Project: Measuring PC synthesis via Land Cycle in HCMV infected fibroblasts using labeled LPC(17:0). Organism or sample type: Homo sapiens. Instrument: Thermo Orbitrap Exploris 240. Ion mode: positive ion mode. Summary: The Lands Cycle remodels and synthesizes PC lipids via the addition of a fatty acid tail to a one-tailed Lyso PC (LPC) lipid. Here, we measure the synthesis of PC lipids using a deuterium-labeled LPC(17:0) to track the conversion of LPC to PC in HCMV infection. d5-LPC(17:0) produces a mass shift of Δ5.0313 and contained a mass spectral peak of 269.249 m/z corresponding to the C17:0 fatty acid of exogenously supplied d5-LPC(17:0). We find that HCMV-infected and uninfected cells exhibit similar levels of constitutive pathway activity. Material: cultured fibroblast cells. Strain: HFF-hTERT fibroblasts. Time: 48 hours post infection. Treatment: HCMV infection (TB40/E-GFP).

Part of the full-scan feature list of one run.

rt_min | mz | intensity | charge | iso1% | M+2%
5.75 | 307.280 | 4.9e4 | - | - | -
5.75 | 550.217 | 4.4e4 | - | - | -
5.75 | 442.296 | 4.1e4 | - | - | -
5.75 | 394.293 | 3.5e4 | - | - | -
5.75 | 297.082 | 3.3e4 | - | - | -
5.75 | 422.326 | 3.3e4 | - | - | -
5.75 | 209.201 | 3.0e4 | - | - | -
5.75 | 602.448 | 2.8e4 | - | - | -
5.75 | 355.252 | 2.5e4 | - | - | -
5.76 | 538.163 | 5.6e4 | - | - | -
5.76 | 279.093 | 3.4e4 | - | - | -
5.76 | 512.264 | 3.1e4 | - | - | -
5.76 | 572.488 | 2.7e4 | - | - | -
5.76 | 407.294 | 2.6e4 | - | - | -
5.77 | 220.935 | 2.5e4 | - | - | -
5.78 | 719.630 | 6.2e4 | 1 | 65 | -
5.78 | 495.414 | 4.9e4 | - | - | -
5.78 | 799.592 | 3.0e4 | - | - | -
5.78 | 527.319 | 2.9e4 | - | - | -
5.78 | 430.258 | 2.7e4 | - | - | -
5.79 | 363.182 | 2.6e4 | - | - | -
5.80 | 336.326 | 5.1e4 | - | - | -
5.80 | 674.505 | 4.3e4 | - | - | -
5.80 | 772.274 | 3.4e4 | - | - | -
5.80 | 614.181 | 3.3e4 | - | - | -
5.80 | 521.367 | 2.6e4 | - | - | -
5.81 | 503.356 | 3.1e4 | - | - | -
5.81 | 777.546 | 2.8e4 | - | - | -
5.82 | 218.043 | 3.2e4 | - | - | -
5.85 | 458.420 | 3.5e4 | - | - | -
5.85 | 452.364 | 3.0e4 | - | - | -
5.85 | 627.235 | 2.9e4 | - | - | -
5.86 | 704.516 | 3.0e4 | - | - | -
5.86 | 217.107 | 2.7e4 | - | - | -
5.87 | 411.307 | 3.0e4 | - | - | -
5.88 | 428.176 | 2.7e4 | - | - | -
5.88 | 683.319 | 2.6e4 | - | - | -
5.89 | 467.262 | 3.8e4 | - | - | -
5.89 | 689.199 | 3.1e4 | - | - | -
5.89 | 467.221 | 3.0e4 | - | - | -
5.89 | 372.347 | 2.6e4 | - | - | -
5.89 | 426.343 | 2.5e4 | - | - | -
5.90 | 372.257 | 3.8e4 | - | - | -
5.90 | 329.243 | 3.3e4 | - | - | -
5.92 | 462.266 | 2.9e4 | - | - | -
5.92 | 488.301 | 2.8e4 | - | - | -
5.93 | 774.660 | 4.7e4 | - | - | -
5.93 | 503.107 | 4.4e4 | - | - | -
5.93 | 458.420 | 3.2e4 | - | - | -
5.93 | 718.532 | 2.9e4 | - | - | -
5.93 | 426.366 | 2.6e4 | - | - | -
5.94 | 436.325 | 5.1e4 | - | - | -
5.94 | 440.302 | 4.6e4 | - | - | -
5.94 | 259.190 | 3.6e4 | - | - | -
5.94 | 610.410 | 2.9e4 | - | - | -
5.94 | 498.385 | 2.6e4 | - | - | -
5.94 | 763.218 | 2.4e4 | - | - | -
5.95 | 758.570 | 5.1e4 | - | - | -
5.95 | 540.535 | 3.8e4 | - | - | -
5.95 | 430.389 | 2.5e4 | - | - | -
5.96 | 529.414 | 2.8e4 | - | - | -
5.96 | 412.189 | 2.6e4 | - | - | -
5.96 | 445.120 | 2.4e4 | - | - | -
5.97 | 819.560 | 5.0e4 | - | - | -
5.97 | 509.504 | 4.2e4 | - | - | -
5.97 | 908.259 | 3.6e4 | - | - | -
5.98 | 642.210 | 3.8e4 | - | - | -
5.99 | 798.588 | 4.9e4 | 1 | 48 | -
5.99 | 760.609 | 4.6e4 | - | - | -
6.00 | 212.201 | 4.1e4 | - | - | -
6.00 | 675.676 | 3.1e4 | - | - | -
6.00 | 544.494 | 2.4e4 | - | - | -
6.01 | 517.219 | 2.4e4 | - | - | -
6.02 | 425.446 | 4.6e4 | - | - | -
6.02 | 750.600 | 4.5e4 | - | - | -
6.02 | 479.334 | 3.8e4 | - | - | -
6.02 | 443.373 | 3.2e4 | - | - | -
6.02 | 556.442 | 2.6e4 | - | - | -
6.02 | 512.264 | 2.4e4 | - | - | -
6.02 | 304.308 | 2.4e4 | - | - | -
6.03 | 527.188 | 5.6e4 | - | - | -
6.03 | 465.355 | 5.6e4 | - | - | -
6.03 | 519.139 | 3.2e4 | - | - | -
6.03 | 392.299 | 3.2e4 | - | - | -
6.03 | 455.314 | 2.9e4 | - | - | -
6.04 | 834.523 | 4.1e4 | 1 | 50 | -
6.04 | 433.299 | 2.7e4 | - | - | -
6.06 | 751.602 | 4.9e4 | - | - | -
6.07 | 303.305 | 5.4e4 | - | - | -
6.07 | 531.462 | 4.3e4 | - | - | -
6.07 | 335.279 | 3.0e4 | - | - | -
6.07 | 219.174 | 2.8e4 | - | - | -
6.08 | 236.173 | 5.0e4 | - | - | -
6.08 | 514.395 | 4.0e4 | - | - | -
6.08 | 516.332 | 2.7e4 | - | - | -
6.09 | 459.201 | 4.8e4 | - | - | -
6.09 | 694.538 | 3.3e4 | - | - | -
6.10 | 313.329 | 3.8e4 | - | - | -
6.10 | 442.368 | 2.6e4 | - | - | -
6.11 | 386.272 | 3.8e4 | - | - | -
